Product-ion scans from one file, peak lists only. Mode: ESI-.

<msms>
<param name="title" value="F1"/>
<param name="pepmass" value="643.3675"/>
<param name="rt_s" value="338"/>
<mz>643.367 580.372 202.079 439.175</mz>
<i>10000 1530 1142 745</i>
</msms>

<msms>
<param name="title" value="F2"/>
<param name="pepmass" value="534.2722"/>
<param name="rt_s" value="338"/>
<mz>534.272</mz>
<i>10000</i>
</msms>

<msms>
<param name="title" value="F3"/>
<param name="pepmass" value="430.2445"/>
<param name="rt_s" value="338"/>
<mz>430.244</mz>
<i>10000</i>
</msms>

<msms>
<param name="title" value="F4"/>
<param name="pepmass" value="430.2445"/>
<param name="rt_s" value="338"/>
<mz>61.988 367.249 323.259 202.079</mz>
<i>10000 2330 1429 1315</i>
</msms>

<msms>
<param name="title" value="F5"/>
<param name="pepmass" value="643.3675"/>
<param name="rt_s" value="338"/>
<mz>580.371 202.079</mz>
<i>10000 9888</i>
</msms>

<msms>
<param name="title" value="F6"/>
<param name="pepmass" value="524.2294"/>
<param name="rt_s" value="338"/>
<mz>524.229</mz>
<i>10000</i>
</msms>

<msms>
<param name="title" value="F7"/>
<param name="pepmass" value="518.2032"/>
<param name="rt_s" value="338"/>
<mz>518.203</mz>
<i>10000</i>
</msms>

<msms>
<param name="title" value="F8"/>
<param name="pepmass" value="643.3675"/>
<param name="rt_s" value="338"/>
<mz>643.368 580.372 202.079 71.486</mz>
<i>10000 1588 710 502</i>
</msms>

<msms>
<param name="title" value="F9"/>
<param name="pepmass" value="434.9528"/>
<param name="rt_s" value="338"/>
<mz>96.960 398.977 434.953 362.999 202.079 291.047</mz>
<i>10000 8193 5620 3594 2416 2009</i>
</msms>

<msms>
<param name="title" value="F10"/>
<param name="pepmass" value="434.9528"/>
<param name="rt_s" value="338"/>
<mz>96.960 398.976 434.952 362.999 202.079</mz>
<i>10000 6157 3870 3391 1947</i>
</msms>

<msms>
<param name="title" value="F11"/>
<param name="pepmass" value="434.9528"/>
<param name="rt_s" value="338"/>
<mz>96.960 398.976 434.953 362.999 202.079</mz>
<i>10000 5864 3879 2891 2306</i>
</msms>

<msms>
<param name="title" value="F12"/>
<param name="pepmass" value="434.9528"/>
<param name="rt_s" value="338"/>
<mz>96.960 398.976 434.953 363.000</mz>
<i>10000 7700 4954 4038</i>
</msms>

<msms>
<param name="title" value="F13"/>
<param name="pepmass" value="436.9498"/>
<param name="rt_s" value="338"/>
<mz>96.960 400.974 436.950 202.079 364.997</mz>
<i>10000 5420 4478 2235 1869</i>
</msms>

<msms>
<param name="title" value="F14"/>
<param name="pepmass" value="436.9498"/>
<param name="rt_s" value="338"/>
<mz>96.960 400.973 436.950 364.997 202.079</mz>
<i>10000 8940 6875 3149 2793</i>
</msms>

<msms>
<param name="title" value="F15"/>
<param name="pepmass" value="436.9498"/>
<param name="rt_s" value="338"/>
<mz>96.960 400.974 436.950 202.079</mz>
<i>10000 9385 8130 5171</i>
</msms>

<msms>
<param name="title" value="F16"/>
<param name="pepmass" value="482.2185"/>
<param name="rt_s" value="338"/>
<mz>369.144 413.142 414.136 482.212 175.076 395.137 192.050 193.059 368.144 202.079 325.108 352.119 412.135 190.051</mz>
<i>10000 6948 6880 6479 6138 5469 3228 2118 1897 1323 1224 1137 1115 1059</i>
</msms>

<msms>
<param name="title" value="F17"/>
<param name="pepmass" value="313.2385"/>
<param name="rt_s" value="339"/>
<mz>313.239</mz>
<i>10000</i>
</msms>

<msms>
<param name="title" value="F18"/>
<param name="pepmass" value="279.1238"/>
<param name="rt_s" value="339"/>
<mz>279.124</mz>
<i>10000</i>
</msms>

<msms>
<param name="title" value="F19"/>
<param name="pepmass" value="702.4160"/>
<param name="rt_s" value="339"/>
<mz>169.008 597.338 125.018 228.081 579.327 98.007 656.411 141.013 202.079</mz>
<i>10000 5073 4639 3252 1681 1519 1454 1307 972</i>
</msms>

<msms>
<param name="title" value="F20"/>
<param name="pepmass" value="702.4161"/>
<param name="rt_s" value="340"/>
<mz>702.416</mz>
<i>10000</i>
</msms>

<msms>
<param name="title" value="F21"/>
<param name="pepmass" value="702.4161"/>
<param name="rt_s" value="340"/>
<mz>169.008 125.018 597.336 228.081 579.326 98.007 141.013 656.410 202.079</mz>
<i>10000 5078 4492 3362 1641 1593 1456 1334 852</i>
</msms>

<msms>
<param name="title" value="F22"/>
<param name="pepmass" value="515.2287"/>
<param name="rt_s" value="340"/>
<mz>515.229</mz>
<i>10000</i>
</msms>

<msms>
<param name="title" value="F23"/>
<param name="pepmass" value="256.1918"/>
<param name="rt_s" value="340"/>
<mz>256.192</mz>
<i>10000</i>
</msms>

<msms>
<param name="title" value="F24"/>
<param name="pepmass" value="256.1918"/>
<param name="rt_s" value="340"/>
<mz>256.192 214.181</mz>
<i>10000 5879</i>
</msms>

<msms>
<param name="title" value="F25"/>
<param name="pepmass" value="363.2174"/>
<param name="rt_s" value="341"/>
<mz>363.217</mz>
<i>10000</i>
</msms>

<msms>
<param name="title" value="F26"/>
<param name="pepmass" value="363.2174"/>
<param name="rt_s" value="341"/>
<mz>363.218 345.207 319.228</mz>
<i>10000 1243 278</i>
</msms>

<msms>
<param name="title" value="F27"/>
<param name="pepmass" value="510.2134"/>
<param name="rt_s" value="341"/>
<mz>510.213</mz>
<i>10000</i>
</msms>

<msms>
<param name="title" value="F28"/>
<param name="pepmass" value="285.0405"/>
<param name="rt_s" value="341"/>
<mz>285.040</mz>
<i>10000</i>
</msms>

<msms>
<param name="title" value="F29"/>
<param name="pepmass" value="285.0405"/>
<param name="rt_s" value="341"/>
<mz>285.040 285.207</mz>
<i>10000 1672</i>
</msms>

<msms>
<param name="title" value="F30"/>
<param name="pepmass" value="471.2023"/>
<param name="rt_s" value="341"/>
<mz>471.202</mz>
<i>10000</i>
</msms>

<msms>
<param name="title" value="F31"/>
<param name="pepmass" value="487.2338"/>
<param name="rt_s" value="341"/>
<mz>487.234</mz>
<i>10000</i>
</msms>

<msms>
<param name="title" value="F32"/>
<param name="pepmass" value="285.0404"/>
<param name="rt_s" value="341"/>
<mz>285.040 257.045</mz>
<i>10000 1799</i>
</msms>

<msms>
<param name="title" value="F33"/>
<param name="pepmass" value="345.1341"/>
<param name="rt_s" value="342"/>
<mz>345.134</mz>
<i>10000</i>
</msms>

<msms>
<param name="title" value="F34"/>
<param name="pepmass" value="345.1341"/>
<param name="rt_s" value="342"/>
<mz>345.134 317.140 249.113</mz>
<i>10000 4087 1058</i>
</msms>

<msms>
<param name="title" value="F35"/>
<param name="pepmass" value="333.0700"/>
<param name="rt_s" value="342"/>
<mz>333.070</mz>
<i>10000</i>
</msms>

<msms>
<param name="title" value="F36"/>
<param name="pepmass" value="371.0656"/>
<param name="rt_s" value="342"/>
<mz>223.028 371.065 149.010 61.988 89.043</mz>
<i>10000 8569 4214 2573 2556</i>
</msms>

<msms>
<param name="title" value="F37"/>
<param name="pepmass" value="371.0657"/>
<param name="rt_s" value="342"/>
<mz>223.028 371.065 149.009 89.043</mz>
<i>10000 8994 4377 2832</i>
</msms>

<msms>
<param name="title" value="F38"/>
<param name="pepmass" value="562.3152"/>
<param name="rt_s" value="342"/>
<mz>562.315</mz>
<i>10000</i>
</msms>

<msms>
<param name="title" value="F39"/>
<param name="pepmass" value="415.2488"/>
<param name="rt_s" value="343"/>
<mz>415.249</mz>
<i>10000</i>
</msms>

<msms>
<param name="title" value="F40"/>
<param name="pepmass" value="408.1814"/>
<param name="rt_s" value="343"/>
<mz>408.181</mz>
<i>10000</i>
</msms>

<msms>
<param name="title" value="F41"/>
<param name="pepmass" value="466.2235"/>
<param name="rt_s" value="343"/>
<mz>466.223</mz>
<i>10000</i>
</msms>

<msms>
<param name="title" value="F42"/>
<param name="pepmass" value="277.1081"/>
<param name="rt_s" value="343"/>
<mz>277.108</mz>
<i>10000</i>
</msms>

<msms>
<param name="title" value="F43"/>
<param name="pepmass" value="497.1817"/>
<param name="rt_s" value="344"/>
<mz>497.181 428.152</mz>
<i>10000 622</i>
</msms>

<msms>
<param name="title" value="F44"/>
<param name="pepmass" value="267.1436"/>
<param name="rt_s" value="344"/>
<mz>265.148 267.144</mz>
<i>10000 445</i>
</msms>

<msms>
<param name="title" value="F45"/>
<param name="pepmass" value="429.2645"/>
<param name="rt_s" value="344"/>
<mz>429.265 208.074</mz>
<i>10000 1113</i>
</msms>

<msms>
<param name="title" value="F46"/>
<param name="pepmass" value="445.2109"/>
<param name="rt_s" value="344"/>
<mz>445.211</mz>
<i>10000</i>
</msms>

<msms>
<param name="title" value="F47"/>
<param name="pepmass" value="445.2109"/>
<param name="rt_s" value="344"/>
<mz>265.148 96.960 202.079</mz>
<i>10000 8813 1915</i>
</msms>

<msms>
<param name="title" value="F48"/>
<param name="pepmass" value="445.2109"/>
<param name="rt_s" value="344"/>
<mz>265.148 96.960</mz>
<i>10000 8350</i>
</msms>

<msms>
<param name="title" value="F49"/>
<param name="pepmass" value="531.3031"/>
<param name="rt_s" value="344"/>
<mz>531.303</mz>
<i>10000</i>
</msms>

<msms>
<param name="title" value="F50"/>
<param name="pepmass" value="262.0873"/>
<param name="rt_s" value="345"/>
<mz>262.087</mz>
<i>10000</i>
</msms>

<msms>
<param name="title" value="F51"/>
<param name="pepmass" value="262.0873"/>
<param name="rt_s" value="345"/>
<mz>262.087 143.050 202.079</mz>
<i>10000 1761 345</i>
</msms>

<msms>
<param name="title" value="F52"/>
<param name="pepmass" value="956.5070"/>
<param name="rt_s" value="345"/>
<mz>818.365 176.035 887.436 956.506 177.092 640.266 819.368 175.076 464.182 175.027 304.166 178.051 233.093 285.124</mz>
<i>10000 3943 2681 2045 1620 1344 1115 907 864 771 734 728 517 473</i>
</msms>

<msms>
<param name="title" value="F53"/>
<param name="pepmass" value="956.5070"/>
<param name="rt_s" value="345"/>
<mz>818.365 176.035 887.435 956.506 177.092 640.265 819.368 175.076 175.027 178.051 304.166 464.182 709.336 642.282</mz>
<i>10000 3792 2695 2073 1392 1265 1194 859 813 720 604 558 496 491</i>
</msms>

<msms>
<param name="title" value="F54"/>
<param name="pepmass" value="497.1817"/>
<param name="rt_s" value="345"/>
<mz>497.181</mz>
<i>10000</i>
</msms>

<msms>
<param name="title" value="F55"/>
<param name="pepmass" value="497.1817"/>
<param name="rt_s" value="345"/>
<mz>497.183</mz>
<i>10000</i>
</msms>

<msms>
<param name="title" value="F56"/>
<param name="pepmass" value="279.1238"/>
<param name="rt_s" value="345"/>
<mz>279.124</mz>
<i>10000</i>
</msms>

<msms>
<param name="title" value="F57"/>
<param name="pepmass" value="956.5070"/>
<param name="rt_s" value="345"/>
<mz>956.508 818.367 887.437 640.267 464.183 176.036 819.369 622.256 462.167 596.277 177.092 642.283 352.119 202.079</mz>
<i>10000 4829 1785 1378 795 670 619 513 480 443 350 308 263 254</i>
</msms>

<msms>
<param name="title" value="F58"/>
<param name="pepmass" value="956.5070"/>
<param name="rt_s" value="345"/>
<mz>956.508 818.367 887.437 640.267 464.183 176.035 819.370 622.257 462.167 596.277 177.092 642.283 352.119 888.439</mz>
<i>10000 6006 1904 1588 999 782 734 648 545 525 458 367 352 296</i>
</msms>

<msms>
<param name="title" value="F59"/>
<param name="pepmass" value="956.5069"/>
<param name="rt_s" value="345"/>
<mz>956.507</mz>
<i>10000</i>
</msms>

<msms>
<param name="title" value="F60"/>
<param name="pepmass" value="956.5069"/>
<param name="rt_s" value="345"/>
<mz>956.509 818.368 887.439 640.268 464.184 819.370 176.036 622.257 462.168 596.278 177.092 642.284 352.119 709.340</mz>
<i>10000 4958 1760 1447 853 613 603 568 516 460 352 292 254 252</i>
</msms>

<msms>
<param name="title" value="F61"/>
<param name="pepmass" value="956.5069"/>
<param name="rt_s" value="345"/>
<mz>956.513 818.371 887.443 640.270 464.185 819.374 176.036 622.260 462.170 596.281 177.093 642.286 888.444 352.121</mz>
<i>10000 5464 1753 1416 865 691 657 524 488 474 382 322 272 263</i>
</msms>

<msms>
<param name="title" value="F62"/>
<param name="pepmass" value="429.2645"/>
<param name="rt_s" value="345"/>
<mz>429.264</mz>
<i>10000</i>
</msms>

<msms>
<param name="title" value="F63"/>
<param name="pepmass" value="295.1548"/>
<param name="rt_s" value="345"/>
<mz>295.155</mz>
<i>10000</i>
</msms>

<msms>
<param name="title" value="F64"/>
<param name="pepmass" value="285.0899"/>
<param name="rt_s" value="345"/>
<mz>285.090</mz>
<i>10000</i>
</msms>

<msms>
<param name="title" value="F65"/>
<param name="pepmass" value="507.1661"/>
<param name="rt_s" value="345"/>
<mz>507.166</mz>
<i>10000</i>
</msms>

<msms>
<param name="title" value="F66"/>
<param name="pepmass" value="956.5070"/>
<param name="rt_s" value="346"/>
<mz>956.509 818.368 887.438 640.268 464.183 176.036 819.370 622.257 596.277 462.168 177.093 642.283 352.119 888.440</mz>
<i>10000 5176 1932 1508 914 670 648 572 517 484 375 328 302 240</i>
</msms>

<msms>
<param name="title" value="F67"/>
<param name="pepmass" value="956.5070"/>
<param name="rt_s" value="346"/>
<mz>956.511 818.369 887.440 640.269 464.184 819.372 176.036 622.259 462.168 596.279 177.093 642.285 888.442 352.120</mz>
<i>10000 5913 1940 1572 968 839 787 614 542 507 432 370 320 305</i>
</msms>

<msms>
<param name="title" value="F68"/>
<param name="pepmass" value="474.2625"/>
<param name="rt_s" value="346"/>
<mz>474.263</mz>
<i>10000</i>
</msms>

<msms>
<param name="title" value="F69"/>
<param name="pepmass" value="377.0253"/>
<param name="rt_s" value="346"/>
<mz>126.905 377.025 333.036 202.079</mz>
<i>10000 3840 1509 679</i>
</msms>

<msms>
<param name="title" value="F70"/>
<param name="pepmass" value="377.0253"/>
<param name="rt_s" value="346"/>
<mz>126.905 377.025 333.036 202.079</mz>
<i>10000 3862 1531 1135</i>
</msms>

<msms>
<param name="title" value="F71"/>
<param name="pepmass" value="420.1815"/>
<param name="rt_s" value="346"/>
<mz>420.181</mz>
<i>10000</i>
</msms>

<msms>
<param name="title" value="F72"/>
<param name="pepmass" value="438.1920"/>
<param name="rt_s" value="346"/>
<mz>438.192</mz>
<i>10000</i>
</msms>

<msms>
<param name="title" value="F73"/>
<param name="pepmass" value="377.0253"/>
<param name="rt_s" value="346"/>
<mz>377.026 126.905 333.036 202.079</mz>
<i>10000 5474 1987 470</i>
</msms>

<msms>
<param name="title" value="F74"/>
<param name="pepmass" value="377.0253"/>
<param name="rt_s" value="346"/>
<mz>377.026 126.905 333.036 265.148 202.079 305.141</mz>
<i>10000 5332 1985 1665 916 695</i>
</msms>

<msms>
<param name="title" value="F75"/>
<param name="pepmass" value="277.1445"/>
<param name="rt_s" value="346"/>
<mz>277.145</mz>
<i>10000</i>
</msms>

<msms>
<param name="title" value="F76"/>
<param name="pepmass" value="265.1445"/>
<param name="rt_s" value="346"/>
<mz>265.145</mz>
<i>10000</i>
</msms>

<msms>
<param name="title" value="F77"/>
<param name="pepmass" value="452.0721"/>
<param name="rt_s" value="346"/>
<mz>452.072</mz>
<i>10000</i>
</msms>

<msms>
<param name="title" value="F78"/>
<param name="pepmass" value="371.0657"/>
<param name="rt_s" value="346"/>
<mz>371.066</mz>
<i>10000</i>
</msms>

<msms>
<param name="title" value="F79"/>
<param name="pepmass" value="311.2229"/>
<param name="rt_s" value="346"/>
<mz>311.223</mz>
<i>10000</i>
</msms>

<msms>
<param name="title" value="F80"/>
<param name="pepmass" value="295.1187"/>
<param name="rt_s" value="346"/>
<mz>295.119</mz>
<i>10000</i>
</msms>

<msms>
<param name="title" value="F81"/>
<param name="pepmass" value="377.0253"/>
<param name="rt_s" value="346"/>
<mz>377.025</mz>
<i>10000</i>
</msms>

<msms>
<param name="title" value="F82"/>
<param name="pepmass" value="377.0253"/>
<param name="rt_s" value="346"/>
<mz>377.025 126.905 333.036 202.079</mz>
<i>10000 4827 1973 202</i>
</msms>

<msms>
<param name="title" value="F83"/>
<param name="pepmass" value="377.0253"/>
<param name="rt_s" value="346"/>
<mz>377.025 126.905 333.036 202.079</mz>
<i>10000 5103 2063 1941</i>
</msms>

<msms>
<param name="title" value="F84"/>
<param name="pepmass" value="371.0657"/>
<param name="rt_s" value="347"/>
<mz>223.028 149.010 89.043 371.066 202.079</mz>
<i>10000 3884 1777 1039 551</i>
</msms>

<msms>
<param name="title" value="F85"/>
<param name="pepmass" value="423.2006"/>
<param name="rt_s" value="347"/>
<mz>422.197 423.201</mz>
<i>10000 2861</i>
</msms>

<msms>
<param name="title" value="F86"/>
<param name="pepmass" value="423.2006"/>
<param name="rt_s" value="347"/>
<mz>423.201 354.130 353.125 245.101 244.098 311.076 202.079 176.035 310.073 167.035</mz>
<i>10000 7021 3538 2744 2374 1744 1222 1190 869 770</i>
</msms>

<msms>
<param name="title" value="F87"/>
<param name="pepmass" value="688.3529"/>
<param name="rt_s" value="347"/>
<mz>688.353</mz>
<i>10000</i>
</msms>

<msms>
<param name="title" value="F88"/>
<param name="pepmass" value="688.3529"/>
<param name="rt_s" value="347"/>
<mz>265.148 96.960</mz>
<i>10000 715</i>
</msms>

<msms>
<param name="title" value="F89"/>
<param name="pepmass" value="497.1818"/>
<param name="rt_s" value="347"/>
<mz>497.182</mz>
<i>10000</i>
</msms>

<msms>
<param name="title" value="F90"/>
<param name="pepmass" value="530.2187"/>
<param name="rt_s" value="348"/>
<mz>352.119 189.043 176.036 461.149 284.057 175.028</mz>
<i>10000 5962 5845 5693 4834 3267</i>
</msms>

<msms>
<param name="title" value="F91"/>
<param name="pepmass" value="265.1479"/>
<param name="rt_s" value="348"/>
<mz>265.148</mz>
<i>10000</i>
</msms>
